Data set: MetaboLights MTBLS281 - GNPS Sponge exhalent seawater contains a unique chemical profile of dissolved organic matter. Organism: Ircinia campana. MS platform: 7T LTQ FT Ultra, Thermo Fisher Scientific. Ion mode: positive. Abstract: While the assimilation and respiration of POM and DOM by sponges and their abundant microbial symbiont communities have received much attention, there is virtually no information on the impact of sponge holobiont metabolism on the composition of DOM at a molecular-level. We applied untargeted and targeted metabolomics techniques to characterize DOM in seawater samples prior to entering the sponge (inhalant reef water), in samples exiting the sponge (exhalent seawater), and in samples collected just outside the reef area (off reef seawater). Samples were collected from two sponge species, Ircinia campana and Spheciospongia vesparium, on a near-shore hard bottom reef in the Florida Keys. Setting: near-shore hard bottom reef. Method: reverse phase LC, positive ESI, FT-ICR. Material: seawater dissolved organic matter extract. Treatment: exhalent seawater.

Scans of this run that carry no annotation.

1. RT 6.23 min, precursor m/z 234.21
# W [below 4%]
189.075	206.096
# M [4-15%]
156.058	188.027	190.072	192.044	217.101
# S [15-50%]
216.124
# VS [above 50% of base peak]
174.097

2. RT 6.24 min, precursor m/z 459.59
# W [below 4%]
396.122
# M [4-15%]
397.071	398.058	413.079	414.069	416.216	424.206	424.978	427.140	443.038
# S [15-50%]
415.237	423.169
# VS [above 50% of base peak]
441.056	442.073

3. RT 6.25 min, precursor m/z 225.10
# M [4-15%]
88.917	116.012	130.030	131.890	163.987	164.997	181.955
# S [15-50%]
87.890	149.019	151.024	207.047
# VS [above 50% of base peak]
147.948	149.925	206.043

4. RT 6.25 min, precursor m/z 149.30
# W [below 4%]
58.926	80.981	108.058
# M [4-15%]
72.903	74.004	88.026	104.008	105.979	106.926	121.957	132.059
# S [15-50%]
88.951	120.949
# VS [above 50% of base peak]
131.028

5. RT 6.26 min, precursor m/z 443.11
# W [below 4%]
353.145	384.190	400.140
# M [4-15%]
382.138	383.123	398.127	399.261	406.129	407.966
# S [15-50%]
397.138	406.991	424.152	426.111
# VS [above 50% of base peak]
425.127

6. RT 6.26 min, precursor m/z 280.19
# W [below 4%]
205.934	216.013	222.050	250.173
# M [4-15%]
147.068	218.128	220.194	234.199	236.141	243.990	248.032	252.229	263.085
# VS [above 50% of base peak]
262.009

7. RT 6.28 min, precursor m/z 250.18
# W [below 4%]
188.116	192.148	221.053
# M [4-15%]
190.068	191.118	205.151	206.117	208.173	214.047	218.069	222.126	233.037
# S [15-50%]
204.125
# VS [above 50% of base peak]
231.997

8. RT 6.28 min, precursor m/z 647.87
# M [4-15%]
566.817	568.245	586.337	587.386	595.274	603.400	611.191	612.067	617.019	631.280
# S [15-50%]
604.175	613.015
# VS [above 50% of base peak]
629.221	630.159

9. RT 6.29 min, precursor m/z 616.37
# M [4-15%]
528.240	535.830	543.132	547.047	554.083	556.232	562.625	572.269	573.060	607.242
# S [15-50%]
580.233	581.020	599.128
# VS [above 50% of base peak]
598.149

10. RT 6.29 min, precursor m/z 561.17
# M [4-15%]
499.105	500.235	507.053	515.021	518.187	526.036	529.073	543.506
# S [15-50%]
516.270	517.109	525.073	542.043	544.124
# VS [above 50% of base peak]
542.990

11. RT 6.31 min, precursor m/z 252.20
# W [below 4%]
164.090	182.091
# M [4-15%]
189.887	191.974	194.042	206.073	207.100	208.060	210.055	216.249	224.080
# S [15-50%]
235.039
# VS [above 50% of base peak]
178.097	234.082

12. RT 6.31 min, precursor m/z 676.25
# M [4-15%]
596.414	603.287	614.273	615.215	631.270	639.987	640.905	667.275
# S [15-50%]
632.201	644.304	657.161	659.109	666.699
# VS [above 50% of base peak]
658.096

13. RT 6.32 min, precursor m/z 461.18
# M [4-15%]
381.071	396.960	399.080	400.216	402.403	415.066	416.284	426.064	430.104
# S [15-50%]
417.198	425.053	442.226	444.100
# VS [above 50% of base peak]
443.060

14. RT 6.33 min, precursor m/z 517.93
# M [4-15%]
455.302	456.086	457.171	458.168	465.064	472.070	481.117
# S [15-50%]
473.100	474.125	482.140	482.935	501.020
# VS [above 50% of base peak]
499.115	500.095

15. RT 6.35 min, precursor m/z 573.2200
# M [4-15%]
389.146	473.221	511.325	527.115	528.084	529.172	530.137	536.276	537.047	537.979
# S [15-50%]
554.051	555.610	556.161
# VS [above 50% of base peak]
554.980

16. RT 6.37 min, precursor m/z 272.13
# M [4-15%]
210.111	212.053	227.981	230.035	236.131	241.003	241.859	244.081
# S [15-50%]
170.061	182.036	226.154	255.186
# VS [above 50% of base peak]
196.088	254.090

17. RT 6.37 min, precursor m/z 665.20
# M [4-15%]
548.157	551.971	574.756	585.143	602.147	603.196	621.175	635.460	655.901	656.524
# S [15-50%]
628.969	646.634	648.170
# VS [above 50% of base peak]
647.147

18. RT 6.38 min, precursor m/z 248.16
# M [4-15%]
187.962	190.125	202.060	203.133	205.088	212.121	216.062	220.006	233.102	239.114
# S [15-50%]
204.057	231.176
# VS [above 50% of base peak]
206.064	230.073

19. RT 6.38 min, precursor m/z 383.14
# W [below 4%]
293.284	309.087	311.204	319.298	355.318
# M [4-15%]
321.190	323.114	337.144	338.116	339.181	366.173	373.914
# S [15-50%]
347.101
# VS [above 50% of base peak]
365.166

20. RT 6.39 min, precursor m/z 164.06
# W [below 4%]
71.975	74.010
# M [4-15%]
72.955	100.951	104.874	112.947	135.975	145.963
# S [15-50%]
82.933	86.907	107.898	128.090	146.908
# VS [above 50% of base peak]
121.887

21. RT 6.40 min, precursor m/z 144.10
# W [below 4%]
71.949	95.908
# M [4-15%]
73.984	84.956	86.026	99.973	110.118	112.014
# S [15-50%]
87.978	97.983	102.032	115.914	126.916
# VS [above 50% of base peak]
125.882

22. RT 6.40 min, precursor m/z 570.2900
# W [below 4%]
507.151
# M [4-15%]
506.062	508.239	509.121	517.050	525.030	526.200	551.080	554.458	560.918
# S [15-50%]
534.076	534.948	552.992
# VS [above 50% of base peak]
552.102

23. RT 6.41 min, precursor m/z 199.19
# W [below 4%]
84.041	92.950	97.090	110.944	157.033	169.856
# M [4-15%]
153.108	156.084	163.067	170.990	181.970	190.197
# S [15-50%]
157.884
# VS [above 50% of base peak]
180.992

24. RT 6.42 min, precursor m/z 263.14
# W [below 4%]
203.174	214.090	217.998	231.030	253.994
# M [4-15%]
217.112	219.057	219.979	221.080	233.106	235.154	244.164	246.065
# VS [above 50% of base peak]
245.095

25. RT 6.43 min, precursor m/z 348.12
# M [4-15%]
227.105	262.066	286.139	305.983	312.225	313.070	320.245	329.174
# S [15-50%]
288.106	302.035	304.043	331.014	348.119
# VS [above 50% of base peak]
330.161

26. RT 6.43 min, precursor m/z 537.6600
# M [4-15%]
475.110	476.210	478.353	483.850	491.016	492.108	493.168	494.225	502.980
# S [15-50%]
501.064	502.052	520.879
# VS [above 50% of base peak]
519.014	520.030

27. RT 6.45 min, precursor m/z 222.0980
# W [below 4%]
101.966	146.913	158.082
# M [4-15%]
115.990	129.989	161.953	179.974
# S [15-50%]
87.936	204.010
# VS [above 50% of base peak]
148.020

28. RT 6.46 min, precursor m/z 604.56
# M [4-15%]
309.191	428.205	533.246	542.073	543.212	550.859	559.119	561.177	568.115	587.956
# S [15-50%]
560.210	568.998
# VS [above 50% of base peak]
586.012	587.125

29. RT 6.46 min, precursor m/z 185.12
# W [below 4%]
84.962	110.930	140.086	140.905	143.910
# M [4-15%]
124.885	126.074	139.133	143.032	149.071	152.956	157.180	167.957
# VS [above 50% of base peak]
166.990

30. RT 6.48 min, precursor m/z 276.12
# M [4-15%]
190.180	202.062	204.074	214.084	216.057	231.214	240.217	248.047	256.992	261.148
# S [15-50%]
230.048	232.095	259.036
# VS [above 50% of base peak]
258.069

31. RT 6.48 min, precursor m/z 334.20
# M [4-15%]
260.155	270.089	273.167	274.166	276.157	288.146	289.117	298.146	299.008	302.060	306.078
# S [15-50%]
290.112	317.053
# VS [above 50% of base peak]
316.090

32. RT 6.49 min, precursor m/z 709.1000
# M [4-15%]
522.162	626.949	628.172	654.231	663.117	673.418	674.190	680.989
# S [15-50%]
647.102	664.155	665.198	692.021
# VS [above 50% of base peak]
690.198	691.104

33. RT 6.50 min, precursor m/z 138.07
# W [below 4%]
56.032	66.942	82.036	103.947
# M [4-15%]
67.950	68.930	71.965	94.977	97.076
# S [15-50%]
111.036
# VS [above 50% of base peak]
96.013	110.007	119.890	120.996

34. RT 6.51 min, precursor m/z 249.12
# W [below 4%]
189.033	203.027	204.138	206.122	207.074	219.212	220.084	221.039	230.103
# M [4-15%]
190.120	205.095	232.016
# VS [above 50% of base peak]
231.060

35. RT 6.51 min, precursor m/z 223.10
# W [below 4%]
163.020
# M [4-15%]
88.931	115.962	129.929	130.923	161.938	176.942	179.937	180.967
# S [15-50%]
87.911	149.043	204.069	205.058
# VS [above 50% of base peak]
147.980

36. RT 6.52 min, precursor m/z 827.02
# M [4-15%]
349.094	553.631	702.391	809.908
# S [15-50%]
705.505	747.477	773.080	783.259	786.595	790.199	791.068	804.529
# VS [above 50% of base peak]
808.256	809.168

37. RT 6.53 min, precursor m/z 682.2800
# M [4-15%]
434.212	558.303	629.005	636.176	645.543	646.196	646.718	647.300	650.378
# S [15-50%]
637.143	638.280	663.198	665.135
# VS [above 50% of base peak]
664.097

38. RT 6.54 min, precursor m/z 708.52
# M [4-15%]
610.067	646.146	654.145	655.000	673.097	673.974	679.233	686.741	691.488
# S [15-50%]
664.184	665.329	672.080
# VS [above 50% of base peak]
689.980	690.979

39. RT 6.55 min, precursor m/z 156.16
# W [below 4%]
86.032	100.094	110.848	124.036
# M [4-15%]
83.002	95.994	128.005	139.067
# S [15-50%]
109.877	113.945	138.023
# VS [above 50% of base peak]
72.896	73.905

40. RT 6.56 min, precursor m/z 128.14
# W [below 4%]
82.015	84.009	86.993
# M [4-15%]
71.892	84.938	85.943
# S [15-50%]
82.943	99.934	100.972	109.919
# VS [above 50% of base peak]
110.911

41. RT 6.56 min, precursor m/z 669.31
# M [4-15%]
589.246	608.007	609.220	615.266	623.231	626.185	633.878	647.650	659.702
# S [15-50%]
625.284	633.085	650.335	652.198
# VS [above 50% of base peak]
651.080

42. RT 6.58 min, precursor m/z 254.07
# M [4-15%]
83.875	161.986	191.187	192.071	194.196	207.140	208.062	210.120	211.896	237.010
# S [15-50%]
179.986	235.144
# VS [above 50% of base peak]
102.023	236.003

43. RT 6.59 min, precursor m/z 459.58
# M [4-15%]
396.120	398.193	413.129	414.125	415.127	416.228	423.022	428.205	440.452	443.039	450.301
# S [15-50%]
423.982
# VS [above 50% of base peak]
441.129	442.121

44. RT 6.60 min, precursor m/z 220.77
# M [4-15%]
161.026	175.094	176.099	179.072	190.004	193.054
# S [15-50%]
160.011	174.039	177.022	178.000	191.984	204.052
# VS [above 50% of base peak]
202.042	203.054

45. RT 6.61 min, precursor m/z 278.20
# W [below 4%]
103.041	204.094	216.217	233.085	246.031	250.022
# M [4-15%]
156.025	218.183	232.028	234.075	261.165
# S [15-50%]
236.024	260.159
# VS [above 50% of base peak]
174.089

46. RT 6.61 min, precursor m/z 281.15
# W [below 4%]
165.068	251.045
# M [4-15%]
221.016	235.110	236.138	237.109	245.098	249.234	253.068
# S [15-50%]
163.021	181.103	262.081	264.021
# VS [above 50% of base peak]
263.114

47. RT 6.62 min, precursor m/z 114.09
# W [below 4%]
86.996
# M [4-15%]
67.940	70.929	71.906	83.934	86.025
# S [15-50%]
68.953	72.915	96.871
# VS [above 50% of base peak]
78.923	95.940

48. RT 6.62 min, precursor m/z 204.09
# W [below 4%]
119.959	143.917
# M [4-15%]
130.026	138.095	142.181	158.092	159.065	160.103	161.985	186.966
# S [15-50%]
125.892	167.906	175.932
# VS [above 50% of base peak]
186.072

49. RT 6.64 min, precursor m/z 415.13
# W [below 4%]
335.151	351.229	372.261	386.059
# M [4-15%]
353.306	354.126	369.174	370.142	387.001
# S [15-50%]
371.225	379.074	396.327	398.052
# VS [above 50% of base peak]
397.129

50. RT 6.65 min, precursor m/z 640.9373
# M [4-15%]
540.132	561.288	577.895	579.050	587.116	594.241	595.270	604.004
# S [15-50%]
596.276	597.232	605.192	624.087
# VS [above 50% of base peak]
622.076	623.055

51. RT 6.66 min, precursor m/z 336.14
# M [4-15%]
120.920	232.122	272.045	274.130	276.060	282.072	292.187	304.085	308.090
# S [15-50%]
204.084	290.114	300.143	319.150
# VS [above 50% of base peak]
318.097

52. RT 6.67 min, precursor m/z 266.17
# W [below 4%]
189.059	196.077	204.015	208.147	221.140	224.076
# M [4-15%]
178.095	206.094	220.087	222.088	230.072	238.137	249.027
# VS [above 50% of base peak]
248.091

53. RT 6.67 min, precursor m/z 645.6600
# M [4-15%]
514.228	565.112	566.454	574.036	601.134	610.903	626.510	629.049
# S [15-50%]
583.206	602.185	609.070	610.149
# VS [above 50% of base peak]
627.056	628.086

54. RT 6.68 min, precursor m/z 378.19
# M [4-15%]
314.173	315.068	316.192	318.208	333.063	335.061	342.098	343.129	350.202	359.207
# S [15-50%]
332.111	334.144	361.130
# VS [above 50% of base peak]
360.156

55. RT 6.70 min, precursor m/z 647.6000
# M [4-15%]
534.162	544.265	567.326	585.306	594.085	601.130	604.174	611.094	638.423	639.171
# S [15-50%]
603.115	611.987
# VS [above 50% of base peak]
629.168	630.120

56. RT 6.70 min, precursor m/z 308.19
# M [4-15%]
175.060	227.079	246.067	248.174	263.219	264.184	271.924	273.054	280.128
# S [15-50%]
245.105	262.123	289.187	291.097
# VS [above 50% of base peak]
290.068

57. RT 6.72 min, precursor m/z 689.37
# M [4-15%]
527.295	549.139	607.206	609.330	617.062	627.332	629.284	646.436	654.158	661.256
# S [15-50%]
645.102	653.103	672.059
# VS [above 50% of base peak]
671.147

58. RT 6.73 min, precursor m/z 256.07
# M [4-15%]
163.965	222.080
# S [15-50%]
88.936	101.937	147.968	162.029	179.971	181.013	210.163	237.054
# VS [above 50% of base peak]
87.914	149.950	182.004	238.114

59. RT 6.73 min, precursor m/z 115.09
# W [below 4%]
67.916	86.919
# M [4-15%]
68.890	71.894	73.068	78.906	85.088
# S [15-50%]
97.898
# VS [above 50% of base peak]
96.977

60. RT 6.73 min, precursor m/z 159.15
# W [below 4%]
71.972	113.034
# M [4-15%]
117.981	127.077	130.960	141.931
# S [15-50%]
141.014
# VS [above 50% of base peak]
113.896

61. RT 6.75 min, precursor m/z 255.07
# M [4-15%]
88.931	113.927	115.956	180.926	222.020	237.087
# S [15-50%]
101.991	129.917	148.043	162.013	170.022	236.017
# VS [above 50% of base peak]
87.981	179.924

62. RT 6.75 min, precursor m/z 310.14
# W [below 4%]
176.020	221.956	246.189	265.134	282.142
# M [4-15%]
248.125	250.062	264.179	266.138	274.207	293.061
# S [15-50%]
291.048
# VS [above 50% of base peak]
129.956	292.099

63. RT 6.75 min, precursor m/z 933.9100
# M [4-15%]
419.450	743.172	799.980	846.422	889.566	897.126	908.642
# S [15-50%]
609.560	853.125	871.075	888.681	902.156	916.032
# VS [above 50% of base peak]
915.158

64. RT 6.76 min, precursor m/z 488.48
# M [4-15%]
426.289	427.089	435.094	442.096	443.037	445.174	452.130	456.066	457.120	478.814
# S [15-50%]
444.013	452.973
# VS [above 50% of base peak]
470.137	471.052

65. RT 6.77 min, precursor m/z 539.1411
# M [4-15%]
426.176	458.221	477.155	478.139	479.194	493.262	494.126	495.121	496.343	503.150	529.680
# S [15-50%]
520.159	522.058
# VS [above 50% of base peak]
521.095

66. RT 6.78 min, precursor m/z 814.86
# M [4-15%]
722.053
# S [15-50%]
716.074	726.152	751.371	752.731	760.850	769.771	770.319	771.369	782.477	784.147	805.658
# VS [above 50% of base peak]
796.140	797.059

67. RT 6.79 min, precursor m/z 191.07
# M [4-15%]
123.117	130.857	132.938	135.111	146.039	167.873	176.041
# S [15-50%]
144.926	148.994	149.904	161.125	163.046	174.017
# VS [above 50% of base peak]
173.077

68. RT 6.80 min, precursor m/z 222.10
# W [below 4%]
69.912	146.898	158.005
# M [4-15%]
97.934	101.966	143.983	161.919	179.996	203.023
# S [15-50%]
87.947	115.984	129.961
# VS [above 50% of base peak]
147.980	204.012

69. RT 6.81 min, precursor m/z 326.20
# M [4-15%]
194.014	236.213	262.175	264.130	266.191	269.068	281.113	282.183	290.050	291.087	309.085
# S [15-50%]
252.150	280.095
# VS [above 50% of base peak]
308.109

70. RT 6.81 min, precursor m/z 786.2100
# M [4-15%]
392.115	549.292	671.255	706.151	724.169	727.383	732.352	736.971	741.299	747.717	750.088	769.152
# S [15-50%]
742.325
# VS [above 50% of base peak]
768.223

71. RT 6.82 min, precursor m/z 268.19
# M [4-15%]
176.062	190.141	206.056	208.194	210.179	224.173	226.054	232.019	236.114	238.151
# S [15-50%]
194.087	222.087	250.993
# VS [above 50% of base peak]
250.029

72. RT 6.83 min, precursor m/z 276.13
# M [4-15%]
188.232	202.093	211.980	214.114	216.108	217.012	230.995	234.038	240.153	248.073
# S [15-50%]
230.045	232.147	259.004
# VS [above 50% of base peak]
258.023

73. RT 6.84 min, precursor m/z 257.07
# S [15-50%]
130.010	131.999	147.993	150.976	162.031	163.994	170.030	183.022	224.094	239.035
# VS [above 50% of base peak]
87.902	149.948	182.013	238.062

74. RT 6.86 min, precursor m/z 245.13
# M [4-15%]
118.046	143.023	144.970	182.063	184.080	185.094	200.208	201.076	216.955	228.020	230.192
# S [15-50%]
199.064
# VS [above 50% of base peak]
158.001	227.051

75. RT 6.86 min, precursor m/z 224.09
# M [4-15%]
75.939	87.916	97.958	117.029	131.011	164.033
# S [15-50%]
115.961	129.979	131.971	147.964	148.987	205.021
# VS [above 50% of base peak]
149.936	206.018

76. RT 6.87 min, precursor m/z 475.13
# M [4-15%]
412.164	413.160	414.107	421.127	428.198	429.049	430.216	438.025	440.299
# S [15-50%]
431.131	438.994	458.161
# VS [above 50% of base peak]
456.166	457.152

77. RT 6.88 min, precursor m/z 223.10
# W [below 4%]
145.021	179.909
# M [4-15%]
99.094	117.032	130.988	149.039
# S [15-50%]
87.899	98.032	144.036	205.036
# VS [above 50% of base peak]
116.000	129.924	148.000	204.110

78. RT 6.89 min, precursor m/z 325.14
# W [below 4%]
282.074	297.076	316.091
# M [4-15%]
261.088	263.107	265.197	281.113	289.039	290.030	308.113
# S [15-50%]
268.110	269.163	279.038
# VS [above 50% of base peak]
307.062

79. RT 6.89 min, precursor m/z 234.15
# M [4-15%]
156.153	163.978	174.989	177.936	190.131	191.170	192.213	202.041	204.224	217.054
# S [15-50%]
174.167	188.074	206.095
# VS [above 50% of base peak]
216.017

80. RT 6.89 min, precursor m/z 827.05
# M [4-15%]
433.344	442.200	781.833	782.374	809.935
# S [15-50%]
384.030	765.146	774.406	790.044	790.891	794.262	817.818
# VS [above 50% of base peak]
808.486	809.202

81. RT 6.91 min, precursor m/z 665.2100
# M [4-15%]
467.120	558.920	581.277	604.218	611.442	620.177	621.315	622.358	634.554	650.149
# S [15-50%]
629.178	646.309	648.027
# VS [above 50% of base peak]
647.088

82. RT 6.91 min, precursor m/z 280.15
# W [below 4%]
248.003
# M [4-15%]
201.066	202.057	216.022	220.116	221.054	234.103	236.118	244.137	252.111	261.163	263.046
# VS [above 50% of base peak]
215.048	261.993

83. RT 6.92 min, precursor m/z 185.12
# W [below 4%]
101.064
# M [4-15%]
85.032	110.951	121.100	128.992	139.049	143.017	143.957	149.105	152.942	156.975	168.014
# VS [above 50% of base peak]
124.892	166.994

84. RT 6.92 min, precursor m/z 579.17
# M [4-15%]
464.203	515.017	517.099	518.877	532.960	534.032	536.297	542.208	544.096
# S [15-50%]
535.138	543.154	560.188	562.130
# VS [above 50% of base peak]
561.124

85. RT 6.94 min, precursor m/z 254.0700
# M [4-15%]
113.978	144.061	158.040	176.092	235.077
# S [15-50%]
101.958	115.956	129.955	170.006	179.952	236.071
# VS [above 50% of base peak]
87.915	147.978	161.943

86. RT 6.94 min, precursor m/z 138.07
# M [4-15%]
68.940	71.988	85.040	95.013	101.950	104.027
# S [15-50%]
82.044	109.851	123.889
# VS [above 50% of base peak]
95.984	96.971	111.130	120.101	120.998

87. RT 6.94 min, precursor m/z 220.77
# M [4-15%]
159.953	174.138	175.073	175.945	177.070	179.071	191.062	191.998	193.088	203.993
# S [15-50%]
161.109	178.019
# VS [above 50% of base peak]
202.052	203.065

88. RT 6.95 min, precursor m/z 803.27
# M [4-15%]
495.134	553.773	620.258	718.101	723.218	728.641	745.511	749.202	757.042	766.523	767.317	784.440	786.105
# VS [above 50% of base peak]
785.190

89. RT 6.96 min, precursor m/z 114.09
# W [below 4%]
84.896
# M [4-15%]
70.926	71.953
# S [15-50%]
68.904	96.967
# VS [above 50% of base peak]
78.885	95.888

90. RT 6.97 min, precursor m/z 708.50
# M [4-15%]
509.583	647.124	662.068	664.437	665.297	673.074	677.360	677.914	689.729	691.959
# S [15-50%]
646.236	672.042	691.172
# VS [above 50% of base peak]
690.259

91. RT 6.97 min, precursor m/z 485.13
# M [4-15%]
422.231	423.299	424.210	425.152	439.067	440.138	441.148	448.246	449.900	475.572
# S [15-50%]
448.932	466.174	468.102
# VS [above 50% of base peak]
467.115
